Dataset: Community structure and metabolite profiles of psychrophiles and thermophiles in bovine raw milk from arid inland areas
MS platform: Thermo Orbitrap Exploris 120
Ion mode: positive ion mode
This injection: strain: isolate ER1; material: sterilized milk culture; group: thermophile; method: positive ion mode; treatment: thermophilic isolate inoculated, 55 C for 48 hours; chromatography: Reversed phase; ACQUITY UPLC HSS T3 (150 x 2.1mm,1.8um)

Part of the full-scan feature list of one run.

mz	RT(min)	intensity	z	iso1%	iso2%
937.8109	0.73	3.7e5	-	-	-
712.8184	0.73	3.6e5	-	-	-
644.8315	0.73	3.6e5	1	16	37
971.8045	0.73	3.4e5	-	-	-
744.8432	0.73	3.4e5	1	25	-
775.8290	0.73	3.1e5	-	-	-
861.8357	0.73	3.0e5	1	49	-
866.8163	0.73	3.0e5	-	-	-
631.8674	0.73	2.9e5	-	-	-
771.3520	0.73	2.8e5	2	151	-
827.8420	0.73	2.6e5	-	-	-
737.3579	0.73	2.5e5	-	-	-
725.8593	0.73	2.5e5	1	63	-
843.8167	0.73	2.5e5	-	-	-
414.9400	0.73	2.5e5	-	-	-
691.8659	0.73	2.4e5	-	-	-
793.8478	0.73	2.2e5	1	52	-
839.3396	0.73	2.1e5	-	-	-
741.8348	0.73	2.1e5	-	-	-
703.3642	0.73	2.0e5	-	-	-
929.8230	0.73	1.9e5	-	-	-
805.3462	0.73	1.8e5	-	-	-
941.3218	0.73	1.8e5	-	-	-
907.3271	0.73	1.8e5	-	-	-
669.3704	0.73	1.7e5	-	-	-
210.9776	0.73	1.6e5	-	-	-
618.9019	0.73	1.6e5	-	-	-
707.8409	0.73	1.6e5	-	-	-
938.3134	0.73	1.5e5	-	-	-
948.8069	0.73	1.5e5	-	-	-
346.9527	0.73	1.5e5	-	-	-
997.8114	0.73	1.5e5	-	-	-
963.8174	0.73	1.4e5	-	-	-
700.3563	0.73	1.4e5	-	-	-
979.7913	0.73	1.4e5	-	-	-
862.3347	0.73	1.2e5	2	126	-
825.8021	0.73	1.1e5	-	-	-
972.3052	0.73	1.1e5	-	-	-
729.8188	0.73	1.1e5	-	-	-
277.9100	0.73	1.0e5	-	-	-
900.3089	0.73	1.0e5	-	-	-
100.7599	0.73	1.0e5	-	-	-
216.9226	0.73	9.5e4	-	-	-
413.8850	0.73	9.3e4	-	-	-
751.8024	0.73	9.0e4	-	-	-
738.8254	0.73	8.9e4	-	-	-
726.3604	0.73	8.8e4	-	-	-
624.8449	0.73	8.3e4	-	-	-
908.7893	0.73	7.8e4	-	-	-
639.8543	0.73	7.8e4	-	-	-
796.7766	0.73	6.8e4	-	-	-
518.8101	0.73	5.6e4	-	-	-
372.8820	0.74	5.3e5	-	-	-
514.8748	0.74	5.2e5	-	-	-
275.8915	0.74	5.1e5	-	-	-
508.8567	0.74	5.1e5	-	-	-
582.8622	0.74	4.7e5	-	-	-
650.8498	0.74	4.6e5	-	-	-
576.8441	0.74	4.3e5	-	-	-
718.8370	0.74	3.5e5	-	-	-
786.8246	0.74	3.2e5	1	37	-
780.8057	0.74	3.1e5	-	-	-
600.8821	0.74	3.0e5	-	-	-
812.8309	0.74	3.0e5	-	-	-
778.8381	0.74	2.9e5	1	36	-
479.8533	0.74	2.9e5	-	-	-
880.8180	0.74	2.7e5	1	26	-
184.8889	0.74	2.7e5	-	-	-
621.8416	0.74	2.6e5	-	-	-
361.8896	0.74	2.5e5	-	-	-
310.9131	0.74	2.4e5	-	-	-
916.7795	0.74	2.4e5	-	-	-
710.8503	0.74	2.3e5	-	-	-
389.8849	0.74	2.3e5	-	-	-
854.8125	0.74	2.3e5	1	40	-
809.8229	0.74	2.3e5	-	-	-
320.8637	0.74	2.2e5	-	-	-
676.8548	0.74	2.2e5	-	-	-
922.7999	0.74	2.1e5	1	61	-
846.8249	0.74	2.0e5	-	-	-
106.9505	0.74	1.9e5	-	-	-
615.8280	0.74	1.8e5	-	-	-
482.9273	0.74	1.7e5	-	-	-
388.8516	0.74	1.7e5	-	-	-
877.8104	0.74	1.7e5	-	-	-
510.8573	0.74	1.7e5	-	-	-
975.3157	0.74	1.7e5	2	137	-
984.7671	0.74	1.7e5	-	-	-
757.8139	0.74	1.6e5	-	-	-
550.9149	0.74	1.6e5	-	-	-
914.8143	0.74	1.5e5	-	-	-
990.7870	0.74	1.5e5	1	72	-
945.7978	0.74	1.5e5	-	-	-
689.8281	0.74	1.5e5	-	-	-
524.8271	0.74	1.4e5	-	-	-
312.0819	0.74	1.4e5	-	-	-
485.8667	0.74	1.4e5	-	-	-
547.8407	0.74	1.4e5	-	-	-
308.8898	0.74	1.3e5	-	-	-
686.8887	0.74	1.3e5	-	-	-
238.9073	0.74	1.3e5	-	-	-
635.3774	0.74	1.3e5	-	-	-
754.8765	0.74	1.1e5	-	-	-
822.8641	0.74	1.1e5	-	-	-
244.9234	0.74	1.1e5	-	-	-
673.8477	0.74	1.1e5	-	-	-
193.1311	0.74	9.3e4	-	-	-
642.8631	0.74	9.0e4	-	-	-
745.3446	0.74	8.8e4	2	96	-
217.1046	0.74	8.4e4	-	-	-
556.8585	0.74	8.0e4	-	-	-
850.7943	0.74	8.0e4	-	-	-
444.8648	0.74	7.1e4	-	-	-
281.9045	0.74	3.9e5	-	-	-
225.9149	0.74	3.7e5	-	-	-
411.8658	0.74	3.2e5	-	-	-
848.7927	0.74	2.4e5	-	-	-
174.9379	0.74	2.4e5	-	-	-
553.8543	0.74	2.4e5	-	-	-
252.8763	0.74	2.3e5	-	-	-
442.8702	0.74	2.2e5	-	-	-
236.9068	0.74	1.9e5	-	-	-
374.8828	0.74	1.5e5	-	-	-
578.8440	0.74	1.4e5	-	-	-
592.8144	0.74	1.2e5	-	-	-
660.8022	0.74	1.2e5	-	-	-
359.2405	0.74	1.0e5	-	-	-
783.8109	0.74	1.0e5	-	-	-
728.7889	0.74	9.8e4	-	-	-
692.8314	0.74	7.5e4	-	-	-
312.9022	0.74	7.0e4	-	-	-
345.8974	0.74	6.0e4	-	-	-
128.0681	0.75	5.4e5	-	-	-
349.8920	0.75	3.7e5	-	-	-
417.8793	0.75	2.5e5	-	-	-
162.9070	0.75	2.0e5	-	-	-
456.8391	0.75	1.7e5	-	-	-
317.9024	0.75	8.3e4	-	-	-
489.8092	0.75	5.1e4	-	-	-
421.8220	0.75	5.1e4	-	-	-
353.8345	0.75	4.2e4	-	-	-
167.0736	0.75	4.3e5	-	-	-
104.1070	0.75	2.8e5	-	-	-
317.1151	0.75	1.1e5	-	-	-
919.2509	0.75	3.5e4	-	-	-
156.0421	0.76	3.6e5	-	-	-
134.1175	0.76	2.7e5	-	-	-
244.9467	0.76	5.5e4	-	-	-
145.9544	0.76	4.9e4	-	-	-
758.2241	0.76	4.6e4	-	-	-
287.8884	0.76	3.9e4	-	-	-
115.9640	0.76	2.2e5	-	-	-
276.8966	0.76	1.3e5	-	-	-
303.8837	0.76	1.2e5	-	-	-
434.1180	0.76	1.1e5	-	-	-
162.1125	0.76	5.0e4	-	-	-
278.8974	0.76	3.9e4	-	-	-
429.2403	0.76	3.5e4	-	-	-
851.2637	0.77	2.8e5	1	41	-
172.0944	0.77	2.5e5	-	-	-
128.9507	0.77	1.5e5	-	-	-
515.1443	0.77	1.4e5	2	37	-
126.9719	0.77	1.4e5	-	-	-
595.1461	0.77	1.3e5	-	-	-
167.9773	0.77	8.8e4	-	-	-
637.0551	0.77	8.7e4	-	-	-
258.8865	0.77	8.1e4	-	-	-
243.9220	0.77	6.2e4	-	-	-
589.1287	0.77	5.9e4	-	-	-
426.1292	0.77	4.8e4	-	-	-
146.9814	0.77	4.4e4	-	-	-
145.9297	0.77	3.7e4	-	-	-
507.6573	0.77	3.6e4	-	-	-
199.9879	0.77	3.7e5	-	-	-
272.0653	0.77	3.6e5	2	21	-
264.0763	0.77	2.1e5	-	-	-
501.0807	0.77	2.0e5	-	-	-
569.0681	0.77	1.7e5	-	-	-
353.0917	0.77	1.4e5	2	39	-
361.0777	0.77	1.4e5	2	33	-
184.9608	0.77	1.1e5	-	-	-
345.1030	0.77	9.6e4	-	-	-
505.0230	0.77	9.4e4	-	-	-
532.0098	0.77	8.6e4	-	-	-
259.8943	0.77	7.2e4	-	-	-
487.0122	0.77	7.1e4	-	-	-
523.1308	0.77	6.7e4	-	-	-
720.1401	0.77	6.6e4	-	-	-
495.0639	0.77	6.6e4	-	-	-
596.1725	0.77	5.6e4	-	-	-
991.3351	0.77	5.5e4	-	-	-
283.2631	0.77	5.2e4	-	-	-
882.1931	0.77	4.7e4	-	-	-
374.1055	0.77	4.4e4	-	-	-
146.9614	0.77	3.9e4	-	-	-
170.0964	0.77	3.4e4	-	-	-
111.0202	0.78	5.2e5	-	-	-
110.0199	0.78	4.4e5	-	-	-
411.0983	0.78	3.4e5	1	36	-
558.0876	0.78	3.0e5	1	33	-
112.0179	0.78	2.8e5	-	-	-
465.0298	0.78	1.9e5	-	-	-
162.9981	0.78	1.8e5	-	-	-
464.0225	0.78	1.7e5	-	-	-
161.9695	0.78	1.1e5	-	-	-
541.9650	0.78	1.0e5	-	-	-
387.0875	0.78	9.4e4	-	-	-
216.0994	0.78	9.0e4	-	-	-
130.0079	0.78	8.9e4	-	-	-
829.2816	0.78	8.9e4	-	-	-
169.9774	0.78	8.2e4	-	-	-
117.9347	0.78	8.1e4	-	-	-
428.0799	0.78	8.0e4	-	-	-
120.0235	0.78	7.6e4	-	-	-
613.1612	0.78	6.2e4	-	-	-
111.5216	0.78	5.2e4	-	-	-
171.9930	0.78	4.9e5	-	-	-
192.0553	0.78	4.4e5	-	-	-
445.0486	0.78	3.0e5	-	-	-
204.5614	0.78	2.4e5	-	-	-
200.0251	0.78	1.9e5	-	-	-
775.2085	0.78	1.9e5	-	-	-
900.2043	0.78	1.3e5	-	-	-
614.1834	0.78	1.3e5	-	-	-
349.1319	0.78	1.3e5	-	-	-
195.9933	0.78	1.1e5	-	-	-
150.1124	0.78	9.7e4	-	-	-
140.9957	0.78	8.2e4	-	-	-
684.2552	0.78	7.7e4	-	-	-
389.0562	0.78	6.8e4	-	-	-
178.9906	0.78	6.5e4	-	-	-
396.5388	0.78	6.3e4	-	-	-
148.0185	0.78	4.6e4	-	-	-
269.5007	0.78	4.2e4	-	-	-
102.5085	0.78	3.5e4	-	-	-
221.5360	0.79	4.9e5	2	22	-
158.0028	0.79	2.7e5	-	-	-
232.0654	0.79	2.7e5	-	-	-
405.0504	0.79	2.4e5	-	-	-
183.0499	0.79	1.8e5	-	-	-
218.5406	0.79	1.6e5	-	-	-
869.2746	0.79	1.6e5	1	30	-
367.0817	0.79	1.4e5	-	-	-
769.1906	0.79	1.2e5	-	-	-
190.0197	0.79	1.0e5	-	-	-
241.8838	0.79	1.0e5	-	-	-
182.0335	0.79	9.7e4	-	-	-
240.0516	0.79	9.6e4	-	-	-
532.1357	0.79	9.6e4	-	-	-
264.5778	0.79	9.3e4	-	-	-
447.0443	0.79	9.2e4	-	-	-
453.1086	0.79	8.8e4	-	-	-
106.0498	0.79	8.8e4	-	-	-
135.9453	0.79	7.7e4	-	-	-
760.1321	0.79	7.5e4	-	-	-
524.1503	0.79	7.4e4	-	-	-
393.2976	0.79	7.3e4	-	-	-
560.1141	0.79	7.0e4	-	-	-
141.9832	0.79	7.0e4	-	-	-
240.5730	0.79	6.7e4	-	-	-
525.9929	0.79	5.4e4	-	-	-
165.9827	0.79	5.2e4	-	-	-
369.0298	0.79	4.8e4	-	-	-
246.1100	0.79	5.4e5	-	-	-
220.5572	0.79	4.9e5	2	15	-
712.1984	0.79	4.7e5	2	73	-
438.0459	0.79	4.2e5	1	23	27
163.0600	0.79	4.1e5	-	-	-
223.9884	0.79	4.0e5	-	-	-
443.1232	0.79	3.3e5	2	35	-
451.1093	0.79	3.2e5	2	47	-
156.9660	0.79	3.0e5	-	-	-
131.9742	0.79	2.9e5	-	-	-
482.1844	0.79	2.7e5	-	-	-
711.6953	0.79	2.5e5	-	-	-
369.0854	0.79	2.4e5	2	33	-
696.2240	0.79	2.1e5	1	62	-
280.0919	0.79	2.1e5	-	-	-
221.0406	0.79	2.0e5	-	-	-
209.0493	0.79	2.0e5	-	-	-
875.2698	0.79	1.9e5	2	63	-
276.0165	0.79	1.7e5	-	-	-
165.0634	0.79	1.7e5	-	-	-
439.1420	0.79	1.6e5	-	-	-
138.5117	0.79	1.5e5	-	-	-
622.1670	0.79	1.5e5	2	55	-
567.5959	0.79	1.3e5	2	104	-
222.5347	0.79	1.3e5	-	-	-
435.1348	0.79	1.3e5	2	59	-
649.2181	0.79	1.2e5	-	-	-
364.0935	0.79	1.2e5	-	-	-
205.0683	0.79	1.1e5	-	-	-
274.0810	0.79	1.1e5	-	-	-
167.9740	0.79	1.1e5	-	-	-
182.9618	0.79	1.1e5	-	-	-
163.9403	0.79	1.1e5	-	-	-
244.0942	0.79	1.0e5	-	-	-
441.0520	0.79	9.8e4	-	-	-
282.0495	0.79	9.7e4	-	-	-
159.9615	0.79	9.2e4	-	-	-
197.0322	0.79	9.1e4	-	-	-
109.0284	0.79	8.9e4	-	-	-
847.2927	0.79	8.6e4	-	-	-
277.0003	0.79	8.5e4	-	-	-
219.0402	0.79	7.9e4	-	-	-
444.1396	0.79	7.5e4	-	-	-
709.1955	0.79	7.5e4	-	-	-
306.0586	0.79	7.4e4	-	-	-
367.0323	0.79	6.8e4	-	-	-
231.9868	0.79	6.7e4	-	-	-
213.5485	0.79	6.7e4	-	-	-
118.5276	0.79	6.7e4	-	-	-
455.0727	0.79	6.5e4	-	-	-
102.0549	0.79	6.4e4	-	-	-
215.9953	0.79	6.3e4	-	-	-
257.9822	0.79	5.9e4	-	-	-
559.6112	0.79	5.4e4	-	-	-
261.9769	0.79	5.3e4	-	-	-
193.0540	0.79	5.2e4	-	-	-
392.0405	0.79	4.9e4	-	-	-
753.2144	0.79	4.6e4	-	-	-
101.0709	0.79	3.4e4	-	-	-
275.9927	0.80	5.2e5	-	-	-
372.0811	0.80	5.0e5	2	32	-
505.1764	0.80	4.9e5	1	24	-
290.0571	0.80	4.9e5	2	25	-
127.0389	0.80	4.7e5	-	-	-
667.2288	0.80	4.6e5	1	32	-
174.9688	0.80	4.4e5	-	-	-
199.0250	0.80	4.4e5	-	-	-
191.0387	0.80	4.4e5	2	18	-
525.1664	0.80	4.2e5	2	64	-
452.1295	0.80	4.1e5	2	54	-
704.2131	0.80	4.1e5	2	53	-
154.9902	0.80	4.1e5	-	-	-
139.5309	0.80	3.9e5	-	-	-
522.2027	0.80	3.9e5	1	21	-
371.1018	0.80	3.6e5	-	-	-
277.0894	0.80	3.4e5	-	-	-
130.5256	0.80	3.3e5	-	-	-
487.1658	0.80	3.2e5	1	23	-
294.0032	0.80	3.1e5	-	-	-
460.1148	0.80	3.0e5	2	48	-
137.9874	0.80	2.8e5	-	-	-
702.2654	0.80	2.6e5	1	30	-
155.9743	0.80	2.5e5	-	-	-
154.9666	0.80	2.5e5	-	-	-
234.9904	0.80	2.4e5	-	-	-
122.5369	0.80	2.2e5	-	-	-
883.2558	0.80	2.1e5	2	73	-
275.0088	0.80	2.1e5	-	-	-
204.9668	0.80	1.9e5	-	-	-
291.0544	0.80	1.8e5	-	-	-
172.9773	0.80	1.8e5	-	-	-
379.1212	0.80	1.7e5	-	-	-
492.0225	0.80	1.6e5	-	-	-
918.2143	0.80	1.6e5	-	-	-
208.0303	0.80	1.6e5	-	-	-
567.1023	0.80	1.4e5	-	-	-
379.0888	0.80	1.4e5	-	-	-
729.1559	0.80	1.3e5	-	-	-
630.6690	0.80	1.3e5	2	47	-
192.5564	0.80	1.2e5	-	-	-
131.5421	0.80	1.2e5	-	-	-
134.0449	0.80	1.1e5	-	-	-
101.5086	0.80	1.1e5	-	-	-
378.0242	0.80	1.1e5	-	-	-
208.9438	0.80	1.0e5	-	-	-
738.6535	0.80	1.0e5	-	-	-
486.0668	0.80	1.0e5	-	-	-
547.1451	0.80	1.0e5	-	-	-
156.9905	0.80	1.0e5	-	-	-
736.1555	0.80	9.7e4	-	-	-
385.0921	0.80	9.6e4	-	-	-
540.1430	0.80	9.0e4	2	55	-
406.1319	0.80	8.8e4	-	-	-
209.0305	0.80	8.6e4	-	-	-
201.0229	0.80	8.0e4	-	-	-
395.1159	0.80	7.7e4	-	-	-
210.0282	0.80	7.5e4	-	-	-
139.5120	0.80	7.0e4	-	-	-
217.0370	0.80	6.5e4	-	-	-
552.1247	0.80	6.4e4	-	-	-
167.9985	0.80	6.0e4	-	-	-
412.0495	0.80	5.8e4	-	-	-
574.1033	0.80	5.6e4	-	-	-
216.9794	0.80	5.6e4	-	-	-
446.0494	0.80	5.4e4	-	-	-
199.5265	0.80	5.2e4	-	-	-
130.0862	0.80	5.2e4	-	-	-
116.9618	0.80	5.1e4	-	-	-
133.9746	0.80	5.0e4	-	-	-
686.2046	0.80	5.0e4	-	-	-
178.9647	0.80	4.8e4	-	-	-
229.9876	0.80	4.8e4	-	-	-
305.0848	0.80	4.2e4	-	-	-
384.1498	0.80	3.7e4	-	-	-
236.9386	0.80	5.0e5	-	-	-
139.9822	0.80	2.8e5	-	-	-
151.0389	0.80	2.6e5	-	-	-
